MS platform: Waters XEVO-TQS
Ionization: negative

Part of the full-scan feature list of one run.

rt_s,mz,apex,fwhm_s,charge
538,61.763,7.9e7,47,-
538,136.115,7.7e7,47,-
538,61.955,7.5e7,47,-
538,297.354,6.8e7,43,-
538,136.243,6.6e7,49,-
538,136.307,6.2e7,45,-
538,297.482,6.1e7,43,-
538,326.167,6.0e7,43,-
538,62.275,5.0e7,47,-
538,311.889,4.9e7,41,-
538,136.371,4.3e7,57,-
538,296.649,4.2e7,41,-
538,297.610,4.0e7,43,-
540,339.101,1.3e8,41,-
540,339.229,1.3e8,43,-
540,339.037,1.3e8,43,-
540,339.613,9.0e7,41,-
540,339.677,7.8e7,41,-
540,297.226,7.6e7,43,-
540,62.147,7.1e7,45,-
540,297.418,6.5e7,41,-
540,326.231,6.3e7,45,-
540,62.211,5.9e7,43,-
540,326.551,4.5e7,45,-
540,339.805,4.2e7,43,-
540,339.997,3.6e7,41,-
540,339.933,3.5e7,41,-
540,340.254,3.3e7,39,-
540,340.061,3.2e7,45,-
540,340.318,3.2e7,43,-
542,311.504,1.3e8,45,-
542,311.056,1.3e8,53,-
542,311.312,1.3e8,51,-
542,311.376,1.3e8,49,-
542,311.184,1.3e8,51,-
542,339.165,1.3e8,43,-
542,339.293,1.3e8,43,-
542,339.421,1.2e8,43,-
542,339.357,1.2e8,41,-
542,339.549,9.7e7,41,-
542,297.098,8.0e7,43,-
542,297.034,7.4e7,41,-
542,297.162,7.2e7,43,-
542,297.290,6.9e7,43,-
542,296.777,6.2e7,43,-
542,326.103,6.1e7,43,-
542,326.295,5.8e7,43,-
542,326.423,5.7e7,43,-
542,339.741,5.7e7,43,-
542,312.145,4.3e7,43,-
542,326.615,4.1e7,43,-
542,312.529,3.4e7,43,-
542,312.657,3.2e7,43,-
544,325.527,1.3e8,49,-
544,324.695,1.3e8,49,-
544,325.655,1.3e8,45,-
544,310.672,1.2e8,45,-
544,338.973,1.2e8,43,-
544,338.909,1.2e8,41,-
544,339.485,1.2e8,43,-
544,338.845,1.2e8,43,-
544,338.781,1.2e8,41,-
544,325.719,1.1e8,43,-
544,324.630,1.0e8,45,-
544,311.697,9.6e7,43,-
544,338.717,9.4e7,41,-
544,325.783,8.4e7,45,-
544,61.827,8.1e7,47,-
544,136.051,7.6e7,55,-
544,61.891,7.6e7,45,-
544,311.761,7.6e7,41,-
544,62.019,7.5e7,47,-
544,296.906,7.1e7,41,-
544,61.699,7.0e7,45,-
544,325.847,6.8e7,45,-
544,61.635,6.8e7,43,-
544,296.841,6.7e7,41,-
544,310.608,6.7e7,45,-
544,296.970,6.6e7,43,-
544,325.911,6.5e7,43,-
544,338.653,5.9e7,43,-
544,296.713,5.9e7,43,-
544,325.975,5.7e7,41,-
544,326.359,5.7e7,43,-
544,135.539,5.6e7,47,-
544,326.039,5.6e7,43,-
544,297.546,5.3e7,43,-
544,61.571,5.1e7,47,-
544,312.273,4.6e7,43,-
544,61.507,4.5e7,43,-
544,324.566,4.3e7,45,-
544,311.953,4.2e7,43,-
544,312.401,4.2e7,43,-
544,326.679,3.8e7,43,-
544,339.869,3.8e7,39,-
544,312.593,3.5e7,45,-
544,297.674,3.3e7,43,-
551,747.437,1.3e8,20,-
551,749.102,5.4e7,10,-
551,749.230,4.7e7,12,-
551,749.294,4.3e7,14,-
551,749.358,3.6e7,10,-
551,723.558,3.3e7,12,-
551,723.238,3.3e7,10,-
551,723.366,3.3e7,10,-
551,749.422,3.2e7,12,-
553,747.629,1.3e8,20,-
553,747.373,1.3e8,27,-
553,747.501,1.3e8,22,-
553,747.309,1.3e8,29,-
553,747.245,1.3e8,20,-
553,747.181,1.3e8,31,-
553,747.565,1.3e8,22,-
553,747.117,1.3e8,33,-
553,747.053,1.3e8,31,-
553,747.693,1.3e8,18,-
553,747.758,1.3e8,18,-
553,748.078,1.3e8,14,-
553,746.989,1.2e8,31,-
553,748.142,1.2e8,10,-
553,748.014,1.2e8,18,-
553,747.821,1.2e8,12,-
553,747.950,1.2e8,18,-
553,747.885,1.2e8,18,-
553,748.206,1.1e8,16,-
553,748.270,1.1e8,12,-
553,748.334,9.8e7,14,-
553,748.398,9.4e7,10,-
553,746.925,9.4e7,31,-
553,748.462,9.1e7,10,-
553,748.526,8.2e7,10,-
553,748.654,7.3e7,8,-
553,748.590,7.2e7,10,-
553,773.301,6.9e7,6,-
553,773.173,6.8e7,6,-
553,773.621,6.8e7,6,-
553,773.365,6.6e7,6,-
553,773.493,6.6e7,8,-
553,748.718,6.6e7,10,-
553,748.974,6.5e7,8,-
553,773.045,6.5e7,8,-
553,773.557,6.3e7,6,-
553,773.685,6.3e7,8,-
553,773.237,6.3e7,6,-
553,773.429,6.3e7,8,-
553,773.109,6.1e7,6,-
553,748.846,5.7e7,10,-
553,748.782,5.6e7,10,-
553,749.038,5.5e7,14,-
553,773.749,5.4e7,6,-
553,774.069,5.3e7,8,-
553,774.133,5.3e7,8,-
553,772.981,5.3e7,8,-
553,773.877,5.3e7,6,-
553,773.941,5.2e7,6,-
553,749.166,5.2e7,10,-
553,774.197,5.0e7,8,-
553,774.261,4.8e7,6,-
553,774.389,4.7e7,6,-
553,748.910,4.6e7,18,-
553,773.813,4.6e7,6,-
553,774.005,4.4e7,6,-
553,774.325,4.3e7,6,-
553,774.453,4.2e7,6,-
553,772.917,4.0e7,6,-
553,774.517,3.3e7,6,-
553,749.486,3.2e7,12,-
555,762.162,4.1e7,6,-
555,762.290,4.1e7,6,-
555,762.930,4.1e7,6,-
555,762.354,4.0e7,6,-
555,763.122,4.0e7,6,-
555,762.418,4.0e7,6,-
555,833.542,4.0e7,12,-
555,762.226,4.0e7,6,-
555,762.034,3.9e7,6,-
555,762.994,3.8e7,8,-
555,833.158,3.7e7,10,-
555,762.674,3.7e7,6,-
555,762.482,3.7e7,6,-
555,834.246,3.6e7,8,-
555,834.054,3.6e7,8,-
555,762.610,3.6e7,6,-
555,762.098,3.5e7,10,-
555,834.310,3.5e7,8,-
555,761.970,3.4e7,6,-
555,763.186,3.4e7,8,-
555,763.058,3.4e7,6,-
555,834.182,3.2e7,8,-
557,833.414,4.0e7,10,-
557,833.350,3.8e7,10,-
557,833.478,3.6e7,10,-
557,833.286,3.6e7,8,-
557,833.094,3.3e7,10,-
557,834.118,3.3e7,10,-
557,833.222,3.3e7,8,-
561,134.706,5.2e7,10,-
561,232.489,5.0e7,12,-
561,234.731,4.1e7,10,-
563,232.874,5.1e7,12,-
